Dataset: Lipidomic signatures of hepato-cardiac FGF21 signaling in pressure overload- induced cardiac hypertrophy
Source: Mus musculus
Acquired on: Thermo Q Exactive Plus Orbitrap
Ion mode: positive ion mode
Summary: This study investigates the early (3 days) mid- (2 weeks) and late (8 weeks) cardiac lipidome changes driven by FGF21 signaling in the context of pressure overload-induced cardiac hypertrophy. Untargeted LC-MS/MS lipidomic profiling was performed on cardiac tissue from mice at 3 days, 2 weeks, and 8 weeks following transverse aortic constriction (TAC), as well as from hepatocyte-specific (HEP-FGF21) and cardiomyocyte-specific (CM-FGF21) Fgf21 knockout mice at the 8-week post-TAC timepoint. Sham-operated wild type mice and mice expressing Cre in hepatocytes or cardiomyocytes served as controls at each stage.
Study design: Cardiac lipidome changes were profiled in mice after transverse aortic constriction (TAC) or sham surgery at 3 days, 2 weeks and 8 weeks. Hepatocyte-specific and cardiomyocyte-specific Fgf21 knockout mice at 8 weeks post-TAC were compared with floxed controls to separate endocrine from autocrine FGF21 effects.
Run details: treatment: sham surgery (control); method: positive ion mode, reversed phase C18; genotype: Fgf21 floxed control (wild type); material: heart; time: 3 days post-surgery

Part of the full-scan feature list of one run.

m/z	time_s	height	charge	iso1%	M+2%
376.232	371	1.1e5	-	-	-
229.227	371	1.1e5	-	-	-
378.248	371	1.0e5	-	-	-
362.216	371	1.0e5	-	-	-
286.310	371	9.6e4	-	-	-
392.263	371	9.2e4	-	-	-
306.190	371	8.2e4	-	-	-
420.258	371	7.5e4	-	-	-
961.737	371	7.2e4	-	-	-
882.600	372	1.6e6	1	57	18
601.518	372	7.6e5	1	37	-
746.512	372	7.5e5	-	-	-
740.559	372	6.5e5	1	45	-
730.537	372	4.1e5	1	45	-
575.503	372	3.4e5	-	-	-
851.589	372	2.6e5	-	-	-
882.579	372	2.2e5	1	52	-
563.503	372	1.9e5	-	-	-
824.541	372	1.4e5	-	-	-
225.209	372	1.3e5	-	-	-
486.355	372	1.2e5	-	-	-
810.526	372	1.1e5	-	-	-
913.528	372	1.1e5	-	-	-
358.367	372	8.5e4	-	-	-
239.224	372	8.2e4	-	-	-
284.206	372	8.1e4	-	-	-
734.569	372	7.0e4	-	-	-
370.258	372	6.9e4	-	-	-
725.556	373	1.6e6	-	-	-
385.273	373	1.1e6	-	-	-
766.574	373	8.1e5	1	55	-
584.297	373	7.6e5	-	-	-
823.557	373	6.5e5	-	-	-
566.287	373	5.2e5	-	-	-
695.986	373	3.1e5	-	-	-
463.991	373	2.2e5	-	-	-
432.295	373	1.3e5	-	-	-
820.579	375	1.0e6	1	46	-
911.561	375	9.3e5	1	79	-
844.520	375	4.8e5	-	-	-
